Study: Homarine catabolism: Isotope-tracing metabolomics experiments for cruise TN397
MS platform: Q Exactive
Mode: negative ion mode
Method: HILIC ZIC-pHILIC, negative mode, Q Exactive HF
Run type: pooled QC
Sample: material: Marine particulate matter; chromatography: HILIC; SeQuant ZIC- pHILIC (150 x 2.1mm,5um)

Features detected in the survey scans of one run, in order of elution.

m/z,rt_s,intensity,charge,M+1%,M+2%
178.062,1110,7.1e4,-,-,-
174.078,1110,6.3e4,-,-,-
112.039,1110,6.1e4,-,-,-
191.057,1110,5.7e4,-,-,-
154.061,1110,5.5e4,-,-,-
134.894,1110,5.3e4,-,-,-
176.082,1110,4.9e4,-,-,-
143.035,1110,4.5e4,-,-,-
115.050,1110,4.1e4,-,-,-
61.002,1112,1.7e5,-,-,-
143.071,1112,3.8e4,-,-,-
140.965,1113,1.1e5,-,-,-
199.170,1114,5.0e4,-,-,-
163.062,1115,2.1e5,-,-,-
157.051,1115,1.9e5,-,-,-
159.067,1115,1.8e5,-,-,-
121.040,1115,1.5e5,-,-,-
145.051,1116,3.2e5,-,-,-
136.051,1116,2.9e5,-,-,-
131.035,1116,2.5e5,-,-,-
118.040,1116,2.2e5,-,-,-
134.035,1116,2.1e5,-,-,-
133.051,1116,2.0e5,-,-,-
130.040,1116,1.8e5,-,-,-
93.008,1116,1.8e5,-,-,-
121.051,1116,1.8e5,-,-,-
171.067,1116,1.4e5,-,-,-
107.024,1116,1.3e5,-,-,-
135.067,1116,3.9e4,-,-,-
211.912,1117,4.8e4,-,-,-
165.019,1117,4.2e4,-,-,-
215.009,1117,4.0e4,-,-,-
237.124,1120,3.8e4,-,-,-
61.017,1121,3.7e5,-,-,-
138.931,1125,2.0e5,-,-,-
88.003,1125,1.1e5,-,-,-
78.958,1126,1.3e5,-,-,-
318.852,1126,5.3e4,-,-,-
260.861,1127,6.1e4,-,-,-
117.091,1127,5.5e4,-,-,-
